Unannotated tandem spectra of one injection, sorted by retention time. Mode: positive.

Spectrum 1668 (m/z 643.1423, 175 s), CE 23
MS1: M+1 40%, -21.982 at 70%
tall (above 25% of base peak) | 643.1414
short (below 5%) | 201.0698, 270.1736, 349.9485, 413.2152, 452.2033, 553.6602

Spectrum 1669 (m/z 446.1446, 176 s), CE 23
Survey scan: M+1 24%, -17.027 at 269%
tall (above 25% of base peak) | 175.0029, 246.2596

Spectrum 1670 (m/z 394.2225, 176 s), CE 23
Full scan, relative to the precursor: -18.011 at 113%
tall (above 25% of base peak) | 80.0616, 112.0328, 176.0124

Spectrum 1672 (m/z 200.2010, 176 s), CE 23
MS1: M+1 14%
tall (above 25% of base peak) | 200.2008
short (below 5%) | 88.0757

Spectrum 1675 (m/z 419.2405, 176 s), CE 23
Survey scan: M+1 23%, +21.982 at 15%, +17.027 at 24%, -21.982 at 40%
tall (above 25% of base peak) | 419.2402
short (below 5%) | 59.9688

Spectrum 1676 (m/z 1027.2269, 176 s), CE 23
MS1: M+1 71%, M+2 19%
tall (above 25% of base peak) | 1027.2263
medium (5-25%) | 599.1164
short (below 5%) | 210.0085, 252.1646, 451.1003, 600.1174, 791.1580, 1010.2607

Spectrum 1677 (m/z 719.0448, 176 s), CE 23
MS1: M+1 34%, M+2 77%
tall (above 25% of base peak) | 599.1159
medium (5-25%) | 719.0458

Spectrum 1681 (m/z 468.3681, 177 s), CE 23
tall (above 25% of base peak) | 184.0733, 245.2259, 263.2367, 280.2640, 298.2734, 468.3669
medium (5-25%) | 98.9630, 165.1646, 299.2575, 463.7210

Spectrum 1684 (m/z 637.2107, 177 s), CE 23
tall (above 25% of base peak) | 620.1839, 621.1613
medium (5-25%) | 105.0333, 110.1040, 126.8422, 163.8656, 200.1188, 355.2420, 424.4171, 459.0219

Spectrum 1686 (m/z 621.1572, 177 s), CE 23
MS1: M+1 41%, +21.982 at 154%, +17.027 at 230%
tall (above 25% of base peak) | 621.1597
medium (5-25%) | 193.0495, 577.1335
short (below 5%) | 149.0233, 237.0760

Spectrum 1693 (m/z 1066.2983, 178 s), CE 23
tall (above 25% of base peak) | 1049.2703
medium (5-25%) | 193.0500, 385.0910, 429.1187, 599.1160, 600.1216, 1005.2499, 1050.2770
short (below 5%) | 131.1524, 237.0758, 253.2999, 305.7037, 621.1573, 710.4963, 736.6401

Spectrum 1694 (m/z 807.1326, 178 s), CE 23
tall (above 25% of base peak) | 599.1148, 807.1260
medium (5-25%) | 116.9805, 154.9437, 180.9813, 379.1140, 487.8916, 536.7811, 555.2548, 578.3256, 661.0881

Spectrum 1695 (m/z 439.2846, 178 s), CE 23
tall (above 25% of base peak) | 310.1333
medium (5-25%) | 110.8584, 202.0888, 203.0703, 220.2664, 272.1632, 311.1304, 346.3051, 361.7250, 396.2095, 439.2849

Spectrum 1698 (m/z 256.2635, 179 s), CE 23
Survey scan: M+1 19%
tall (above 25% of base peak) | 256.2634
short (below 5%) | 179.1957

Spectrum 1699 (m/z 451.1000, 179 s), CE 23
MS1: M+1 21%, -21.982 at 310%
tall (above 25% of base peak) | 451.0997
short (below 5%) | 56.9455, 89.0597, 108.0730, 115.8605, 119.0385, 133.0857, 246.8333, 294.9736, 418.2320

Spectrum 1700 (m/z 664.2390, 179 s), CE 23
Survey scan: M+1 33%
tall (above 25% of base peak) | 107.8947, 154.1878, 209.0492, 300.9073, 487.1187

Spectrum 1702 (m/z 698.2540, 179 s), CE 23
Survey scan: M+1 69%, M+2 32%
tall (above 25% of base peak) | 80.8786, 86.8810, 89.9192, 111.9666, 207.0663, 221.0848, 239.0948, 295.1043, 369.1229, 405.0807, 455.4388, 608.1495

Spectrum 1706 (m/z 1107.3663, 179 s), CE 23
tall (above 25% of base peak) | 599.1152, 600.1188
medium (5-25%) | 162.0190, 181.2258, 186.9268, 214.7798, 231.2400, 245.0264, 271.7548, 290.9777, 485.9778, 791.1612

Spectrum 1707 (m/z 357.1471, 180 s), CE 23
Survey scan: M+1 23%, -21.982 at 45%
tall (above 25% of base peak) | 357.1469
short (below 5%) | 73.0468, 96.8715, 98.9044, 119.0479, 216.2375, 340.2000

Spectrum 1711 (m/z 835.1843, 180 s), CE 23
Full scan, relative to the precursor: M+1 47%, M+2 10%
tall (above 25% of base peak) | 835.1843

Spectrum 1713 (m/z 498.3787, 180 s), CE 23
tall (above 25% of base peak) | 72.0371, 94.0010, 102.9179, 135.1121, 261.7434, 315.1710, 369.1480

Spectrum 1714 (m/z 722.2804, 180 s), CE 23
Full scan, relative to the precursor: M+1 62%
tall (above 25% of base peak) | 111.8486, 401.0005, 493.1555, 599.1166, 600.1208, 709.3935, 709.4742

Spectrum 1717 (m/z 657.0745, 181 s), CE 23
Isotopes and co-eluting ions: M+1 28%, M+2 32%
tall (above 25% of base peak) | 80.9478
medium (5-25%) | 599.1159

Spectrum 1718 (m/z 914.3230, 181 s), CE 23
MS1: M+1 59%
tall (above 25% of base peak) | 102.1276
medium (5-25%) | 599.1161
short (below 5%) | 219.2444, 264.0491, 375.3553, 434.9315, 455.7847, 472.2471, 741.9517, 765.8570, 792.1708

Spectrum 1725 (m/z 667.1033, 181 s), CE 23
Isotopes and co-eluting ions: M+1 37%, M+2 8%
tall (above 25% of base peak) | 90.9766, 599.1145
medium (5-25%) | 119.9370, 130.8341, 143.1292, 337.7386, 535.9239

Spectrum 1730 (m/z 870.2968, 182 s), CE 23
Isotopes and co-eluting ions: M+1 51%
tall (above 25% of base peak) | 102.1276
medium (5-25%) | 599.1177
short (below 5%) | 190.1611, 343.8310, 464.4003, 544.4329, 600.1169, 672.8694

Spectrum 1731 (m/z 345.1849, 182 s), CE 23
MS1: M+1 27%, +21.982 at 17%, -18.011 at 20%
tall (above 25% of base peak) | 50.7484, 52.7340, 54.6304, 56.3030, 58.9168, 59.6081, 79.2183, 89.5188, 91.1786, 102.7093, 116.6912, 136.5241, 158.2734, 176.3206, 197.7569, 251.1430

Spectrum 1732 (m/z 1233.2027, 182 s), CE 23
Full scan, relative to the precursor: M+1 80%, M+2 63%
tall (above 25% of base peak) | 599.1160, 600.1187
medium (5-25%) | 246.1499, 248.9863, 306.0894, 379.0445, 406.3213, 427.4716, 429.1190, 489.1815, 577.1297, 595.3453, 601.1206, 625.9531, 629.9281, 726.4367, 760.4296, 792.1577, 850.9039, 1092.1429

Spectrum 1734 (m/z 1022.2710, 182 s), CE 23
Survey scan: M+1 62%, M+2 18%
tall (above 25% of base peak) | 1005.2447
medium (5-25%) | 193.0495, 385.0916, 429.1176
short (below 5%) | 237.0757, 599.1146, 961.2181, 1006.2491

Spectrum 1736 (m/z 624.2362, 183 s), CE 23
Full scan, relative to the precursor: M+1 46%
tall (above 25% of base peak) | 69.9441, 261.0736, 309.1855, 347.2360, 446.3222

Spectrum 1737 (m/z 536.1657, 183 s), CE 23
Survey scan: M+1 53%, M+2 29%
tall (above 25% of base peak) | 76.9315, 202.0655, 281.0514, 288.8074, 299.0619, 386.8584, 415.0367, 503.1092, 534.3555

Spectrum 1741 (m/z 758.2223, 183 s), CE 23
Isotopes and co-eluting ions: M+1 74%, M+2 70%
tall (above 25% of base peak) | 281.0509, 299.0615, 355.0697, 359.0293, 415.0363, 429.0882, 503.1066
medium (5-25%) | 149.0449, 167.0555, 221.0848, 225.0438, 239.0952, 295.1047, 369.1211, 418.0074, 475.0006, 758.2181
short (below 5%) | 92.8575, 95.0987, 156.8966, 557.2529, 748.6301

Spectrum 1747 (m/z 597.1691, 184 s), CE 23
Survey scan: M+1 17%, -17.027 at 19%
tall (above 25% of base peak) | 580.1411
medium (5-25%) | 73.5136, 73.5368, 74.6498, 79.3675, 80.9478, 81.4523, 113.7732, 114.3526, 124.7144, 124.7900, 138.4736, 258.3278, 309.8873

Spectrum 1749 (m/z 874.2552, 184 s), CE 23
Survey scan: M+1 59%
tall (above 25% of base peak) | 857.2282
medium (5-25%) | 193.0500, 599.1149, 628.2023, 769.1737, 813.2032, 857.3277
short (below 5%) | 333.9378, 482.8558, 493.9324

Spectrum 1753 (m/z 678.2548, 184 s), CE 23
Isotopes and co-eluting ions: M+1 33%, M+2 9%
tall (above 25% of base peak) | 129.9411, 139.1437, 292.1826, 321.9420, 388.2527, 521.5827, 548.0656

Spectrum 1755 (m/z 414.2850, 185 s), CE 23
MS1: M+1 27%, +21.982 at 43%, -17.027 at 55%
tall (above 25% of base peak) | 76.9008, 168.1831, 274.9768, 326.3008, 336.0573

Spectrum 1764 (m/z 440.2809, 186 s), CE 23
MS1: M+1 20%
tall (above 25% of base peak) | 311.1296
medium (5-25%) | 440.2812
short (below 5%) | 290.1902, 302.7741, 354.3005

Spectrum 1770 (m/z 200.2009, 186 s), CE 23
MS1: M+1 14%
tall (above 25% of base peak) | 200.2008
short (below 5%) | 88.0757

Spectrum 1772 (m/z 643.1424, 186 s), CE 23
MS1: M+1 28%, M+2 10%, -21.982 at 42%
tall (above 25% of base peak) | 643.1412
short (below 5%) | 76.9984, 80.9477, 99.0648, 105.0475, 270.7292, 406.4505, 548.9827

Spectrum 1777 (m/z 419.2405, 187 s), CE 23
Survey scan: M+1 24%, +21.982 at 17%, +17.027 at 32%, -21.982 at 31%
tall (above 25% of base peak) | 419.2402
short (below 5%) | 93.9343, 124.9726, 205.0029, 258.7371, 310.7163, 363.1691

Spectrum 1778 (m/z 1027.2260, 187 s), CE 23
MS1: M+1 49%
tall (above 25% of base peak) | 1027.2266
short (below 5%) | 599.1151, 600.1187, 701.1512, 971.9546

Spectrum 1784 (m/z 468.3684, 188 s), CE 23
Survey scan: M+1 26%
tall (above 25% of base peak) | 184.0732, 263.2372, 280.2632, 401.1229, 468.3670
medium (5-25%) | 172.1166, 235.0971, 245.2267, 250.2821, 298.2735, 379.0407

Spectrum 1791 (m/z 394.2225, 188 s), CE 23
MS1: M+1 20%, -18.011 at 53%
tall (above 25% of base peak) | 61.0618, 158.8521, 233.1087

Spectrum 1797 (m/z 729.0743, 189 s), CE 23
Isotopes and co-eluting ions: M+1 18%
tall (above 25% of base peak) | 599.1149
medium (5-25%) | 118.1489, 135.8837, 196.2031, 210.9424
short (below 5%) | 124.0871, 150.0005

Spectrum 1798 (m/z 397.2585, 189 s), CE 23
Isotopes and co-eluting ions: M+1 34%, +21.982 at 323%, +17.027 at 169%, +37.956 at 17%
tall (above 25% of base peak) | 52.0472, 59.9184, 76.9955, 159.1674, 178.9319, 238.8863, 313.2017

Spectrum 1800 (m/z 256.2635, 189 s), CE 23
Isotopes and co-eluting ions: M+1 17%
tall (above 25% of base peak) | 256.2634
short (below 5%) | 88.0758

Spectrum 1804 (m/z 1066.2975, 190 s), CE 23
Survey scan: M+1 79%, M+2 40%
tall (above 25% of base peak) | 1049.2710
medium (5-25%) | 193.0500, 385.0921, 473.1437, 599.1146, 791.1523, 1050.2792
short (below 5%) | 142.8299, 160.8482, 180.7840, 206.0330, 217.8282, 237.0758, 389.8507, 509.5227, 518.2375, 542.1848, 600.1201

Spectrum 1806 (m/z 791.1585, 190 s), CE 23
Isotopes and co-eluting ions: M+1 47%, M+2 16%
tall (above 25% of base peak) | 791.1572
short (below 5%) | 117.0909

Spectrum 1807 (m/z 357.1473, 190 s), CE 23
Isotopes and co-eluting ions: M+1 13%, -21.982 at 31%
tall (above 25% of base peak) | 357.1471
short (below 5%) | 91.0568, 173.8018, 212.1122, 244.2186, 261.0379, 287.0068

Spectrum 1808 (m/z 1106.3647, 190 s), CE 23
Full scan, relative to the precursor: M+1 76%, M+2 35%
tall (above 25% of base peak) | 599.1157
medium (5-25%) | 203.0706, 204.9106, 343.6742, 525.0246, 600.1219, 658.0709, 791.1552, 792.1584

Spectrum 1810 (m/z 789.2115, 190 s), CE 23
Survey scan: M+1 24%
tall (above 25% of base peak) | 772.1849
medium (5-25%) | 193.0497, 194.0533, 599.1147, 771.1832
short (below 5%) | 126.1476, 159.8571, 336.2258, 368.8219

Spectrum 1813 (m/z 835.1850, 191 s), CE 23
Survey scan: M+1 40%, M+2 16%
tall (above 25% of base peak) | 835.1842
short (below 5%) | 319.0044

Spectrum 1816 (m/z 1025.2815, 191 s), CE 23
tall (above 25% of base peak) | 1008.2540
medium (5-25%) | 193.0501, 599.1132, 600.1187, 791.1601, 792.1592, 1007.2540
short (below 5%) | 202.7909, 297.2737, 385.0921, 423.7555, 431.1219, 451.4326, 601.1253, 640.1603, 909.4315, 964.2204, 1009.2574, 1009.7172

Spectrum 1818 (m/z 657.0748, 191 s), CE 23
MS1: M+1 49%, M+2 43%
tall (above 25% of base peak) | 80.9478
medium (5-25%) | 202.0658, 599.1151
short (below 5%) | 184.2132, 404.7939, 474.7323, 645.9156

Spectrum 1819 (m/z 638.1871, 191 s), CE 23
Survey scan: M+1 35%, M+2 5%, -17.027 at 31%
tall (above 25% of base peak) | 621.1551
medium (5-25%) | 81.0933, 98.8762, 111.9516, 128.0613, 237.2260, 240.0245, 306.1223, 347.7362, 410.1644, 474.7402

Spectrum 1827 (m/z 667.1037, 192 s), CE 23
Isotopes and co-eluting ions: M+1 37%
tall (above 25% of base peak) | 90.9766, 599.1151
medium (5-25%) | 79.9071, 122.0390, 388.4316, 416.8684, 629.9730

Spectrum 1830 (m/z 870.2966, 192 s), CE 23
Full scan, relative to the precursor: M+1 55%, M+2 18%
tall (above 25% of base peak) | 102.1277
medium (5-25%) | 599.1196
short (below 5%) | 145.8892, 189.9229, 646.9731, 678.5087, 709.5430, 725.2088

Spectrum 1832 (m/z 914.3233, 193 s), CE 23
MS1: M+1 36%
tall (above 25% of base peak) | 102.1277, 599.1155, 792.1604
medium (5-25%) | 109.8693, 145.0319, 364.8674, 464.7579, 568.8583, 776.7642

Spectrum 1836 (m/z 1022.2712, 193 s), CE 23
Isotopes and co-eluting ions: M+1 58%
tall (above 25% of base peak) | 1005.2446
medium (5-25%) | 193.0495, 385.0919, 429.1179, 1006.2469
short (below 5%) | 237.0759, 961.2183

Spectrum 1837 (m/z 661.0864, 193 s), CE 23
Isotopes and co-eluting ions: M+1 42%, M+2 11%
tall (above 25% of base peak) | 661.0856
short (below 5%) | 78.0343, 80.9682, 302.2774, 358.9675

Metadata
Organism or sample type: Homo sapiens
Mass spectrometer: Thermo Orbitrap Exploris 240
Preparation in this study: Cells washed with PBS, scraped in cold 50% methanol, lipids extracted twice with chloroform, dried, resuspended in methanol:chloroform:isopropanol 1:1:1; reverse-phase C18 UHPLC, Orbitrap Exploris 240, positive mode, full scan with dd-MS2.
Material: cultured fibroblast cells
Strain: HFF-hTERT fibroblasts
Time: 24 hours post infection
Treatment: mock infection
Sample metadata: infection status: Uninfected
Project: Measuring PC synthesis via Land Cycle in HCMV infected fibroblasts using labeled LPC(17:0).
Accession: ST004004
